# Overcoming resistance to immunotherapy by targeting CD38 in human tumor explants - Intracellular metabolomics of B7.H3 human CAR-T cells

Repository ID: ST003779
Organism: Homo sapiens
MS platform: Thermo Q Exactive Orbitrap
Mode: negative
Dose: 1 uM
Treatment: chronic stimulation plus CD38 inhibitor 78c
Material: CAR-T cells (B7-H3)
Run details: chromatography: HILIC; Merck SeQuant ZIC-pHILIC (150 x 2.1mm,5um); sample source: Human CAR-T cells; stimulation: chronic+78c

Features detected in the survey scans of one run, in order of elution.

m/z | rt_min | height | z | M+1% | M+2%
348.062 | 9.45 | 3.0e5 | - | - | -
361.021 | 9.45 | 2.7e5 | - | - | -
278.051 | 9.45 | 2.5e5 | - | - | -
443.078 | 9.45 | 2.5e5 | - | - | -
366.067 | 9.45 | 2.3e5 | - | - | -
393.013 | 9.45 | 2.1e5 | - | - | -
374.053 | 9.45 | 2.0e5 | - | - | -
344.043 | 9.45 | 1.9e5 | - | - | -
389.012 | 9.45 | 1.8e5 | - | - | -
279.997 | 9.45 | 1.8e5 | - | - | -
568.093 | 9.45 | 1.6e5 | - | - | -
341.109 | 9.45 | 1.5e5 | - | - | -
463.016 | 9.45 | 1.4e5 | - | - | -
197.006 | 9.47 | 9.3e5 | - | - | -
122.975 | 9.47 | 2.2e5 | - | - | -
227.201 | 9.47 | 1.8e5 | - | - | -
381.024 | 9.47 | 1.6e5 | - | - | -
404.012 | 9.47 | 1.6e5 | - | - | -
507.079 | 9.47 | 1.6e5 | - | - | -
389.033 | 9.47 | 1.5e5 | - | - | -
392.053 | 9.47 | 1.5e5 | - | - | -
395.009 | 9.47 | 1.4e5 | - | - | -
358.057 | 9.47 | 1.4e5 | - | - | -
506.039 | 9.47 | 1.4e5 | - | - | -
135.945 | 9.47 | 1.4e5 | - | - | -
356.975 | 9.49 | 8.7e5 | 1 | 12 | -
309.046 | 9.49 | 6.6e5 | - | - | -
174.962 | 9.49 | 6.3e5 | - | - | -
175.084 | 9.49 | 5.0e5 | - | - | -
395.020 | 9.49 | 3.5e5 | - | - | -
234.991 | 9.49 | 2.9e5 | - | - | -
142.014 | 9.49 | 2.6e5 | - | - | -
332.030 | 9.49 | 1.7e5 | - | - | -
445.090 | 9.49 | 1.5e5 | - | - | -
174.998 | 9.51 | 4.3e5 | - | - | -
226.035 | 9.51 | 2.0e5 | - | - | -
161.045 | 9.53 | 7.4e5 | - | - | -
275.021 | 9.53 | 1.9e5 | - | - | -
214.035 | 9.53 | 1.4e5 | - | - | -
188.056 | 9.55 | 2.0e5 | - | - | -
229.035 | 9.56 | 2.6e5 | - | - | -
336.057 | 9.56 | 2.5e5 | - | - | -
193.035 | 9.56 | 2.1e5 | - | - | -
94.984 | 9.56 | 1.7e5 | - | - | -
276.991 | 9.56 | 1.5e5 | - | - | -
385.062 | 9.60 | 9.9e5 | 1 | 14 | -
157.014 | 9.60 | 3.5e5 | - | - | -
255.062 | 9.60 | 3.2e5 | - | - | -
301.067 | 9.60 | 2.4e5 | - | - | -
194.045 | 9.60 | 2.2e5 | - | - | -
224.056 | 9.60 | 1.9e5 | - | - | -
194.939 | 9.60 | 1.8e5 | - | - | -
227.067 | 9.60 | 1.5e5 | - | - | -
275.087 | 9.62 | 4.0e5 | - | - | -
162.960 | 9.62 | 2.5e5 | - | - | -
135.056 | 9.62 | 1.7e5 | - | - | -
228.931 | 9.62 | 1.7e5 | - | - | -
185.056 | 9.62 | 1.6e5 | - | - | -
151.024 | 9.62 | 1.6e5 | - | - | -
201.040 | 9.64 | 7.7e5 | - | - | -
257.030 | 9.64 | 5.7e5 | - | - | -
291.072 | 9.64 | 3.3e5 | - | - | -
229.046 | 9.64 | 3.3e5 | - | - | -
324.065 | 9.64 | 2.2e5 | 1 | 32 | -
257.077 | 9.66 | 2.3e5 | - | - | -
123.008 | 9.66 | 1.5e5 | - | - | -
220.936 | 9.66 | 1.4e5 | - | - | -
320.895 | 9.66 | 1.4e5 | - | - | -
251.040 | 9.68 | 6.1e5 | - | - | -
258.920 | 9.68 | 6.1e5 | - | - | -
336.898 | 9.68 | 2.5e5 | 1 | 35 | -
435.041 | 9.68 | 2.2e5 | - | - | -
170.009 | 9.68 | 2.0e5 | - | - | -
272.088 | 9.68 | 1.9e5 | - | - | -
177.040 | 9.68 | 1.6e5 | - | - | -
152.980 | 9.68 | 1.6e5 | - | - | -
257.924 | 9.68 | 1.5e5 | - | - | -
236.987 | 9.70 | 4.1e5 | - | - | -
328.058 | 9.70 | 4.0e5 | - | - | -
298.913 | 9.70 | 2.6e5 | - | - | -
276.931 | 9.70 | 2.4e5 | - | - | -
289.067 | 9.70 | 2.0e5 | - | - | -
331.061 | 9.70 | 1.4e5 | - | - | -
153.019 | 9.72 | 1.0e6 | 1 | 10 | -
203.019 | 9.72 | 9.0e5 | - | - | -
365.053 | 9.72 | 5.2e5 | - | - | -
141.019 | 9.72 | 4.7e5 | - | - | -
305.032 | 9.72 | 1.9e5 | - | - | -
467.067 | 9.72 | 1.7e5 | - | - | -
320.991 | 9.72 | 1.6e5 | - | - | -
235.991 | 9.72 | 1.3e5 | - | - | -
108.042 | 9.74 | 1.1e6 | - | - | -
343.030 | 9.74 | 9.8e5 | 1 | 20 | -
104.035 | 9.74 | 5.5e5 | - | - | -
77.028 | 9.74 | 4.4e5 | - | - | -
185.009 | 9.74 | 2.4e5 | - | - | -
197.056 | 9.74 | 1.4e5 | - | - | -
236.030 | 9.76 | 2.7e5 | - | - | -
427.035 | 9.76 | 2.3e5 | - | - | -
332.975 | 9.76 | 2.3e5 | - | - | -
183.029 | 9.78 | 2.7e5 | - | - | -
187.024 | 9.78 | 2.6e5 | - | - | -
170.997 | 9.78 | 1.8e5 | - | - | -
364.057 | 9.78 | 1.4e5 | - | - | -
391.088 | 9.80 | 6.6e5 | 1 | 19 | -
314.965 | 9.80 | 3.5e5 | - | - | -
344.975 | 9.80 | 3.5e5 | - | - | -
259.056 | 9.80 | 2.5e5 | - | - | -
395.082 | 9.80 | 1.7e5 | - | - | -
198.040 | 9.80 | 1.6e5 | - | - | -
248.077 | 9.80 | 1.4e5 | - | - | -
321.046 | 9.82 | 6.3e5 | 1 | 17 | -
159.030 | 9.82 | 4.1e5 | - | - | -
405.067 | 9.82 | 3.6e5 | - | - | -
146.039 | 9.82 | 3.6e5 | - | - | -
377.072 | 9.82 | 2.9e5 | - | - | -
349.077 | 9.82 | 2.7e5 | - | - | -
383.083 | 9.82 | 2.5e5 | - | - | -
266.998 | 9.82 | 2.3e5 | - | - | -
369.046 | 9.82 | 2.2e5 | - | - | -
262.056 | 9.82 | 1.8e5 | - | - | -
505.012 | 9.82 | 1.7e5 | - | - | -
139.003 | 9.82 | 1.7e5 | - | - | -
360.970 | 9.82 | 1.4e5 | - | - | -
333.046 | 9.84 | 5.7e5 | 1 | 13 | -
130.087 | 9.84 | 3.3e5 | - | - | -
205.035 | 9.84 | 3.2e5 | - | - | -
163.051 | 9.84 | 2.3e5 | - | - | -
338.073 | 9.84 | 1.9e5 | - | - | -
387.056 | 9.84 | 1.9e5 | - | - | -
351.037 | 9.84 | 1.8e5 | - | - | -
156.030 | 9.84 | 1.6e5 | - | - | -
331.055 | 9.84 | 1.6e5 | - | - | -
321.094 | 9.86 | 6.0e5 | - | - | -
215.019 | 9.86 | 5.9e5 | - | - | -
290.051 | 9.86 | 5.0e5 | - | - | -
151.056 | 9.86 | 4.4e5 | - | - | -
181.061 | 9.86 | 4.3e5 | - | - | -
359.043 | 9.86 | 3.5e5 | - | - | -
211.072 | 9.86 | 3.4e5 | - | - | -
147.043 | 9.86 | 2.8e5 | - | - | -
320.011 | 9.86 | 2.6e5 | - | - | -
343.076 | 9.86 | 2.5e5 | - | - | -
232.046 | 9.86 | 2.2e5 | - | - | -
246.061 | 9.86 | 2.2e5 | - | - | -
293.098 | 9.86 | 1.9e5 | - | - | -
212.056 | 9.86 | 1.7e5 | - | - | -
397.988 | 9.86 | 1.6e5 | - | - | -
134.049 | 9.87 | 9.5e5 | - | - | -
409.098 | 9.87 | 9.0e5 | 1 | 20 | -
337.062 | 9.87 | 8.3e5 | - | - | -
305.051 | 9.87 | 8.3e5 | 1 | 13 | -
130.051 | 9.87 | 7.0e5 | - | - | -
107.066 | 9.87 | 6.4e5 | - | - | -
184.001 | 9.87 | 3.7e5 | - | - | -
151.051 | 9.87 | 3.7e5 | - | - | -
250.019 | 9.87 | 3.2e5 | - | - | -
231.014 | 9.87 | 2.9e5 | - | - | -
249.061 | 9.87 | 2.8e5 | - | - | -
154.027 | 9.87 | 2.7e5 | - | - | -
360.055 | 9.87 | 2.6e5 | - | - | -
292.067 | 9.87 | 1.9e5 | - | - | -
273.991 | 9.87 | 1.5e5 | - | - | -
182.058 | 9.89 | 7.5e5 | - | - | -
244.058 | 9.89 | 6.1e5 | - | - | -
159.041 | 9.89 | 5.2e5 | - | - | -
208.020 | 9.89 | 4.1e5 | - | - | -
230.078 | 9.89 | 3.4e5 | - | - | -
353.036 | 9.89 | 2.8e5 | - | - | -
123.056 | 9.89 | 2.0e5 | - | - | -
279.071 | 9.89 | 1.8e5 | - | - | -
179.046 | 9.89 | 1.5e5 | - | - | -
327.046 | 9.91 | 1.0e6 | 1 | 11 | -
265.056 | 9.91 | 4.2e5 | - | - | -
216.051 | 9.91 | 2.8e5 | - | - | -
342.960 | 9.91 | 2.0e5 | - | - | -
351.093 | 9.91 | 1.7e5 | - | - | -
257.041 | 9.91 | 1.6e5 | - | - | -
331.047 | 9.91 | 1.5e5 | - | - | -
189.040 | 9.93 | 6.2e5 | - | - | -
162.040 | 9.93 | 4.6e5 | - | - | -
274.056 | 9.93 | 2.9e5 | - | - | -
210.972 | 9.93 | 2.5e5 | - | - | -
169.014 | 9.93 | 2.0e5 | - | - | -
300.049 | 9.93 | 1.8e5 | - | - | -
331.066 | 9.93 | 1.6e5 | - | - | -
271.056 | 9.93 | 1.4e5 | - | - | -
301.065 | 9.95 | 3.5e5 | - | - | -
288.949 | 9.99 | 3.5e5 | - | - | -
194.905 | 9.99 | 2.2e5 | - | - | -
273.072 | 9.99 | 2.1e5 | - | - | -
178.035 | 9.99 | 1.9e5 | - | - | -
225.051 | 9.99 | 1.8e5 | - | - | -
182.009 | 9.99 | 1.5e5 | - | - | -
154.012 | 10.01 | 7.7e5 | - | - | -
292.059 | 10.01 | 4.2e5 | - | - | -
287.049 | 10.01 | 4.0e5 | - | - | -
459.007 | 10.01 | 2.8e5 | - | - | -
480.183 | 10.01 | 2.7e5 | - | - | -
194.004 | 10.01 | 2.0e5 | - | - | -
334.125 | 10.01 | 1.8e5 | - | - | -
230.066 | 10.01 | 1.8e5 | - | - | -
92.047 | 10.01 | 1.7e5 | - | - | -
153.030 | 10.01 | 1.4e5 | - | - | -
346.039 | 10.01 | 1.4e5 | - | - | -
88.040 | 10.03 | 4.9e5 | - | - | -
159.022 | 10.03 | 4.7e5 | - | - | -
212.020 | 10.03 | 4.6e5 | - | - | -
188.067 | 10.03 | 3.5e5 | - | - | -
193.061 | 10.03 | 3.1e5 | - | - | -
213.001 | 10.03 | 2.8e5 | - | - | -
119.017 | 10.03 | 2.1e5 | - | - | -
118.051 | 10.03 | 1.7e5 | - | - | -
136.037 | 10.05 | 3.2e5 | - | - | -
272.040 | 10.05 | 1.7e5 | - | - | -
363.056 | 10.05 | 1.5e5 | - | - | -
289.056 | 10.05 | 1.5e5 | - | - | -
292.891 | 10.05 | 1.4e5 | - | - | -
232.924 | 10.07 | 7.3e5 | - | - | -
335.061 | 10.07 | 3.0e5 | - | - | -
324.086 | 10.07 | 2.6e5 | - | - | -
477.068 | 10.07 | 2.1e5 | - | - | -
363.033 | 10.09 | 1.2e6 | 1 | 11 | -
248.983 | 10.09 | 4.2e5 | - | - | -
326.960 | 10.09 | 2.5e5 | - | - | -
343.020 | 10.09 | 1.7e5 | - | - | -
282.993 | 10.09 | 1.7e5 | - | - | -
259.056 | 10.11 | 1.0e6 | 1 | 11 | -
199.024 | 10.11 | 5.3e5 | - | - | -
395.064 | 10.11 | 5.2e5 | - | - | -
102.019 | 10.11 | 3.8e5 | - | - | -
336.071 | 10.11 | 3.8e5 | - | - | -
192.988 | 10.11 | 3.0e5 | - | - | -
164.047 | 10.11 | 2.5e5 | - | - | -
320.081 | 10.11 | 2.4e5 | - | - | -
221.030 | 10.11 | 2.3e5 | - | - | -
333.074 | 10.11 | 2.0e5 | - | - | -
306.063 | 10.11 | 2.0e5 | - | - | -
335.090 | 10.11 | 1.9e5 | - | - | -
423.984 | 10.11 | 1.9e5 | - | - | -
78.959 | 10.11 | 1.7e5 | - | - | -
344.055 | 10.11 | 1.5e5 | - | - | -
380.034 | 10.11 | 1.4e5 | - | - | -
358.051 | 10.13 | 4.1e5 | - | - | -
243.025 | 10.13 | 3.0e5 | - | - | -
319.030 | 10.13 | 2.1e5 | - | - | -
181.014 | 10.13 | 2.0e5 | - | - | -
247.093 | 10.15 | 9.4e5 | 1 | 13 | -
291.035 | 10.15 | 3.0e5 | - | - | -
283.066 | 10.15 | 2.9e5 | - | - | -
461.073 | 10.15 | 2.1e5 | - | - | -
310.077 | 10.15 | 1.4e5 | - | - | -
350.053 | 10.15 | 1.4e5 | - | - | -
423.077 | 10.15 | 1.4e5 | - | - | -
262.037 | 10.15 | 1.4e5 | - | - | -
291.083 | 10.16 | 3.8e5 | - | - | -
289.020 | 10.16 | 2.9e5 | - | - | -
381.030 | 10.16 | 2.9e5 | - | - | -
248.038 | 10.16 | 2.4e5 | - | - | -
450.105 | 10.16 | 1.9e5 | - | - | -
428.026 | 10.16 | 1.8e5 | - | - | -
415.998 | 10.16 | 1.8e5 | - | - | -
347.061 | 10.16 | 1.4e5 | - | - | -
364.985 | 10.18 | 5.0e5 | - | - | -
271.104 | 10.18 | 3.5e5 | - | - | -
442.962 | 10.18 | 3.5e5 | 1 | 24 | -
166.998 | 10.18 | 2.1e5 | - | - | -
469.083 | 10.18 | 2.0e5 | - | - | -
442.120 | 10.18 | 1.7e5 | - | - | -
292.002 | 10.18 | 1.6e5 | - | - | -
329.051 | 10.18 | 1.5e5 | - | - | -
256.046 | 10.20 | 8.3e5 | - | - | -
127.999 | 10.20 | 8.0e5 | - | - | -
338.021 | 10.20 | 6.4e5 | - | - | -
302.051 | 10.20 | 4.6e5 | 1 | 18 | -
487.099 | 10.20 | 3.7e5 | - | - | -
345.011 | 10.20 | 3.7e5 | - | - | -
293.051 | 10.20 | 3.2e5 | - | - | -
375.056 | 10.20 | 1.9e5 | - | - | -
241.035 | 10.20 | 1.4e5 | - | - | -
279.083 | 10.22 | 3.3e5 | - | - | -
226.030 | 10.22 | 3.3e5 | - | - | -
227.019 | 10.22 | 2.8e5 | - | - | -
381.069 | 10.22 | 2.1e5 | - | - | -
338.090 | 10.22 | 1.7e5 | - | - | -
277.943 | 10.22 | 1.6e5 | - | - | -
284.973 | 10.22 | 1.4e5 | - | - | -
267.033 | 10.24 | 6.7e5 | - | - | -
329.120 | 10.24 | 5.3e5 | - | - | -
74.024 | 10.24 | 5.1e5 | - | - | -
538.147 | 10.24 | 4.7e5 | - | - | -
373.084 | 10.24 | 4.6e5 | - | - | -
367.076 | 10.24 | 3.3e5 | - | - | -
359.087 | 10.24 | 2.4e5 | - | - | -
193.035 | 10.24 | 2.1e5 | - | - | -
226.035 | 10.24 | 2.1e5 | - | - | -
455.075 | 10.24 | 2.0e5 | - | - | -
261.025 | 10.24 | 2.0e5 | - | - | -
165.053 | 10.24 | 1.9e5 | - | - | -
94.983 | 10.24 | 1.7e5 | - | - | -
276.072 | 10.24 | 1.5e5 | - | - | -
363.073 | 10.26 | 1.0e6 | - | - | -
190.052 | 10.26 | 4.0e5 | - | - | -
202.012 | 10.26 | 2.9e5 | - | - | -
433.062 | 10.26 | 1.8e5 | - | - | -
628.057 | 10.26 | 1.7e5 | - | - | -
546.132 | 10.26 | 1.4e5 | - | - | -
204.036 | 10.26 | 1.4e5 | - | - | -
371.046 | 10.28 | 4.1e5 | - | - | -
98.024 | 10.28 | 3.4e5 | - | - | -
189.051 | 10.28 | 2.0e5 | - | - | -
290.011 | 10.28 | 1.6e5 | - | - | -
155.035 | 10.28 | 1.5e5 | - | - | -
95.980 | 10.30 | 1.1e6 | - | - | -
301.067 | 10.30 | 8.5e5 | 1 | 16 | -
378.065 | 10.30 | 7.9e5 | 1 | 16 | -
202.035 | 10.30 | 4.0e5 | - | - | -
355.051 | 10.30 | 3.7e5 | - | - | -
302.533 | 10.30 | 3.4e5 | 2 | 54 | -
389.057 | 10.30 | 2.3e5 | - | - | -
279.035 | 10.30 | 1.9e5 | - | - | -
368.062 | 10.30 | 1.6e5 | - | - | -
219.050 | 10.32 | 1.1e6 | 1 | 10 | -
228.051 | 10.32 | 8.2e5 | 1 | 12 | -
316.064 | 10.32 | 7.7e5 | - | - | -
339.056 | 10.32 | 4.6e5 | - | - | -
396.076 | 10.32 | 3.9e5 | - | - | -
318.094 | 10.32 | 2.7e5 | - | - | -
565.112 | 10.32 | 2.3e5 | - | - | -
613.141 | 10.32 | 2.1e5 | - | - | -
411.078 | 10.32 | 1.6e5 | - | - | -
152.035 | 10.32 | 1.5e5 | - | - | -
340.026 | 10.34 | 2.3e5 | - | - | -
147.022 | 10.34 | 2.0e5 | - | - | -
298.054 | 10.34 | 1.9e5 | - | - | -
129.012 | 10.34 | 1.4e5 | - | - | -
400.046 | 10.34 | 1.4e5 | - | - | -
381.083 | 10.36 | 5.1e5 | - | - | -
246.109 | 10.36 | 3.8e5 | - | - | -
196.025 | 10.38 | 5.3e5 | - | - | -
361.017 | 10.38 | 2.9e5 | - | - | -
231.050 | 10.38 | 2.1e5 | - | - | -
374.053 | 10.38 | 1.4e5 | - | - | -
446.074 | 10.40 | 3.7e5 | - | - | -
129.015 | 10.40 | 1.8e5 | - | - | -
125.900 | 10.40 | 1.4e5 | - | - | -
250.986 | 10.42 | 3.4e5 | - | - | -
171.012 | 10.42 | 2.8e5 | - | - | -
252.993 | 10.42 | 1.6e5 | - | - | -
191.090 | 10.42 | 1.5e5 | - | - | -
343.041 | 10.43 | 4.0e5 | - | - | -
164.980 | 10.43 | 1.7e5 | - | - | -
364.057 | 10.43 | 1.5e5 | - | - | -
235.026 | 10.43 | 1.4e5 | - | - | -
191.010 | 10.45 | 4.9e5 | - | - | -
436.053 | 10.45 | 2.0e5 | - | - | -
418.043 | 10.45 | 2.0e5 | - | - | -
327.047 | 10.45 | 1.9e5 | - | - | -
147.038 | 10.45 | 1.6e5 | - | - | -
211.072 | 10.45 | 1.4e5 | - | - | -
100.988 | 10.45 | 1.4e5 | - | - | -
363.037 | 10.47 | 7.7e5 | 1 | 13 | -
443.013 | 10.47 | 6.0e5 | 1 | 30 | -
208.046 | 10.47 | 3.2e5 | - | - | -
151.051 | 10.47 | 3.0e5 | - | - | -
504.033 | 10.47 | 2.6e5 | - | - | -
299.038 | 10.47 | 2.5e5 | - | - | -
173.026 | 10.47 | 2.5e5 | - | - | -
263.017 | 10.47 | 2.2e5 | - | - | -
163.051 | 10.47 | 1.8e5 | - | - | -
173.045 | 10.47 | 1.5e5 | - | - | -
645.034 | 10.47 | 1.4e5 | - | - | -
343.028 | 10.49 | 1.2e6 | 1 | 14 | -
381.048 | 10.49 | 5.1e5 | - | - | -
365.053 | 10.49 | 5.1e5 | - | - | -
304.989 | 10.49 | 3.2e5 | - | - | -
301.017 | 10.49 | 3.1e5 | - | - | -
181.061 | 10.49 | 2.7e5 | - | - | -
435.058 | 10.49 | 1.9e5 | - | - | -
519.073 | 10.49 | 1.8e5 | - | - | -
233.006 | 10.49 | 1.6e5 | - | - | -
528.130 | 10.49 | 1.6e5 | - | - | -
653.022 | 10.49 | 1.5e5 | - | - | -
635.012 | 10.49 | 1.5e5 | - | - | -
283.057 | 10.49 | 1.5e5 | - | - | -
441.049 | 10.51 | 1.2e6 | 1 | 17 | -
347.042 | 10.51 | 7.0e5 | - | - | -
502.979 | 10.51 | 4.9e5 | - | - | -
520.990 | 10.51 | 4.1e5 | - | - | -
144.006 | 10.51 | 3.8e5 | - | - | -
319.047 | 10.51 | 3.2e5 | - | - | -
439.012 | 10.51 | 2.5e5 | - | - | -
421.002 | 10.51 | 2.4e5 | - | - | -
168.954 | 10.51 | 2.2e5 | - | - | -
188.986 | 10.51 | 2.0e5 | - | - | -
601.070 | 10.51 | 1.9e5 | - | - | -
513.016 | 10.51 | 1.9e5 | - | - | -
396.046 | 10.51 | 1.7e5 | - | - | -
151.001 | 10.51 | 1.4e5 | - | - | -
425.002 | 10.53 | 1.2e6 | - | - | -
